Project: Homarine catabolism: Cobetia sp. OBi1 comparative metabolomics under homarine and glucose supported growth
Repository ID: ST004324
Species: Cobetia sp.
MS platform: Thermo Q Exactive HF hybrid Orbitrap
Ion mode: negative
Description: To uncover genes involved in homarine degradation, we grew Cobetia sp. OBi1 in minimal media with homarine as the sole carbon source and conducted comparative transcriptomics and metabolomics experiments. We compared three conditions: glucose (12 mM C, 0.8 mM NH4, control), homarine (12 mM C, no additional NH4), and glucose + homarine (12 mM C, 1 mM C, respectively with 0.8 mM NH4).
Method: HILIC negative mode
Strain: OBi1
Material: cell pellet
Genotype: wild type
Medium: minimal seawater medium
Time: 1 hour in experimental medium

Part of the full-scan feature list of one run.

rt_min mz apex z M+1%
10.97 218.033 6.1e4 - -
10.97 206.049 4.4e4 - -
10.97 366.109 4.0e4 - -
10.97 283.030 3.7e4 - -
10.99 85.028 2.5e5 - -
10.99 140.985 1.4e5 - -
10.99 114.027 1.1e5 - -
10.99 235.954 9.6e4 - -
10.99 78.966 9.5e4 - -
10.99 415.103 7.9e4 - -
10.99 95.984 6.3e4 - -
10.99 108.056 3.4e4 - -
10.99 127.039 3.1e4 - -
11.00 158.058 2.7e5 - -
11.00 114.935 2.1e5 - -
11.00 179.043 1.8e5 - -
11.00 93.045 1.1e5 - -
11.00 409.005 9.0e4 - -
11.00 239.023 6.2e4 - -
11.00 157.025 6.1e4 - -
11.00 211.082 5.3e4 - -
11.00 93.019 5.1e4 - -
11.00 157.098 4.9e4 - -
11.00 243.055 3.9e4 - -
11.00 360.011 3.4e4 - -
11.02 353.060 1.7e5 - -
11.02 429.490 4.0e4 - -
11.03 91.021 1.6e5 - -
11.03 77.968 9.1e4 - -
11.03 239.065 8.6e4 - -
11.03 266.071 6.4e4 - -
11.03 61.006 4.8e4 - -
11.05 284.099 1.9e5 - -
11.05 315.131 1.1e5 - -
11.05 122.035 1.0e5 - -
11.05 90.009 9.0e4 - -
11.05 139.051 5.2e4 - -
11.05 146.072 5.2e4 - -
11.05 94.029 4.9e4 - -
11.05 429.505 4.5e4 - -
11.05 220.057 4.4e4 - -
11.05 157.572 4.3e4 - -
11.05 134.046 4.3e4 - -
11.05 94.740 4.1e4 - -
11.05 93.019 3.9e4 - -
11.05 202.073 3.3e4 - -
11.06 174.954 1.3e5 - -
11.06 347.060 5.7e4 - -
11.06 189.077 5.7e4 - -
11.06 116.024 4.7e4 - -
11.06 241.044 4.4e4 - -
11.08 96.984 2.9e5 - -
11.08 145.051 2.5e5 - -
11.08 339.904 1.3e5 - -
11.08 131.036 1.1e5 - -
11.08 155.946 5.9e4 - -
11.08 187.062 4.5e4 - -
11.08 96.978 4.4e4 - -
11.08 171.138 3.9e4 - -
11.08 195.906 3.4e4 - -
11.08 473.284 3.4e4 - -
11.09 173.957 1.9e5 - -
11.09 540.054 1.8e5 1 20
11.09 122.035 8.9e4 - -
11.09 144.056 5.2e4 - -
11.09 310.903 4.6e4 - -
11.09 239.140 3.8e4 - -
11.09 333.024 3.7e4 - -
11.11 232.925 1.2e5 - -
11.11 278.001 6.1e4 - -
11.11 341.109 4.6e4 - -
11.11 65.997 3.8e4 - -
11.11 92.033 3.1e4 - -
11.12 94.962 6.5e4 - -
11.12 108.019 6.4e4 - -
11.12 117.928 5.6e4 - -
11.12 394.112 3.6e4 - -
11.12 215.010 3.3e4 - -
11.15 170.045 1.9e5 - -
11.15 177.078 7.9e4 - -
11.15 90.970 6.9e4 - -
11.15 311.169 5.7e4 - -
11.15 325.185 5.1e4 - -
11.15 184.062 3.8e4 - -
11.15 206.163 3.7e4 - -
11.15 190.073 3.5e4 - -
11.17 326.098 1.1e5 - -
11.17 132.029 3.7e4 - -
11.17 84.019 3.7e4 - -
11.18 144.975 6.4e4 - -
11.18 236.030 4.1e4 - -
11.18 300.979 4.1e4 - -
11.20 326.110 1.6e5 - -
11.20 388.014 1.4e5 - -
11.20 61.017 1.0e5 - -
11.20 100.076 8.3e4 - -
11.20 231.099 5.0e4 - -
11.20 218.067 4.7e4 - -
11.20 321.012 4.2e4 - -
11.21 152.035 4.4e4 - -
11.24 465.991 4.4e4 - -
11.26 429.105 9.1e4 - -
11.28 383.084 1.9e5 - -
11.29 125.899 1.8e5 - -
11.29 105.935 1.2e5 - -
11.29 256.236 1.1e5 - -
11.31 361.102 2.3e5 - -
11.31 186.025 7.1e4 - -
11.32 146.503 1.9e5 - -
11.32 337.063 1.4e5 - -
11.32 297.042 1.0e5 - -
11.32 199.170 7.7e4 - -
11.32 107.933 5.1e4 - -
11.34 146.079 2.6e5 - -
11.34 145.589 1.8e5 - -
11.34 245.971 7.8e4 - -
11.34 284.268 6.6e4 - -
11.34 357.134 6.5e4 - -
11.34 94.997 6.1e4 - -
11.35 114.935 2.5e5 - -
11.35 100.039 1.9e5 - -
11.37 487.366 1.9e5 - -
11.37 331.056 1.3e5 - -
11.37 487.344 1.2e5 - -
11.37 103.052 7.7e4 - -
11.37 249.970 5.7e4 - -
11.38 129.031 7.0e4 - -
11.38 306.077 6.8e4 - -
11.38 183.970 6.1e4 - -
11.41 141.000 2.8e5 - -
11.41 205.159 2.5e5 - -
11.41 91.021 2.2e5 - -
11.41 298.034 1.3e5 - -
11.41 184.002 1.2e5 - -
11.41 84.019 1.0e5 - -
11.41 283.639 8.4e4 - -
11.43 61.027 9.4e4 - -
11.43 82.960 9.4e4 - -
11.43 283.629 6.6e4 - -
11.45 66.009 2.8e5 - -
11.45 92.050 2.6e5 - -
11.45 97.040 2.5e5 - -
11.45 141.066 2.3e5 - -
11.45 122.035 2.3e5 - -
11.45 80.916 2.2e5 - -
11.45 78.918 2.1e5 - -
11.45 95.024 2.0e5 - -
11.45 96.008 1.8e5 - -
11.45 134.035 1.8e5 - -
11.45 108.019 1.5e5 - -
11.45 61.017 1.4e5 - -
11.45 227.082 9.7e4 - -
11.45 108.056 6.2e4 - -
11.45 128.009 5.8e4 - -
11.46 125.899 1.7e5 - -
11.46 116.071 1.0e5 - -
11.46 61.036 9.9e4 - -
11.46 68.024 9.8e4 - -
11.48 131.035 2.0e5 - -
11.48 123.055 1.9e5 - -
11.49 397.989 1.4e5 - -
11.49 144.056 9.0e4 - -
11.49 123.019 5.0e4 - -
11.51 499.199 2.7e5 - -
11.51 118.050 1.7e5 - -
11.51 137.035 1.3e5 - -
11.51 258.039 1.0e5 - -
11.51 243.099 7.8e4 - -
11.51 78.966 7.6e4 - -
11.51 311.169 4.1e4 - -
11.52 91.058 4.2e4 - -
11.52 111.008 4.0e4 - -
11.54 399.155 9.4e4 - -
11.54 91.039 4.6e4 - -
11.54 99.055 4.0e4 - -
11.54 117.091 3.5e4 - -
11.55 114.935 1.9e5 - -
11.55 266.940 1.5e5 - -
11.55 572.224 1.5e5 - -
11.55 465.142 1.5e5 - -
11.55 188.962 1.4e5 - -
11.55 416.145 1.2e5 - -
11.55 522.185 6.1e4 - -
11.55 293.176 5.2e4 - -
11.57 156.066 1.5e5 - -
11.57 389.126 6.6e4 - -
11.59 215.033 7.2e4 - -
11.59 375.131 6.5e4 - -
11.59 330.060 5.2e4 - -
11.59 437.141 4.3e4 - -
11.60 120.019 3.6e4 - -
11.62 108.529 1.5e5 - -
11.64 392.033 1.2e5 - -
11.64 160.061 9.0e4 - -
11.64 94.962 5.6e4 - -
11.64 146.097 4.1e4 - -
11.64 185.083 3.8e4 - -
11.65 122.035 1.6e5 - -
11.65 301.066 1.5e5 - -
11.65 133.026 7.9e4 - -
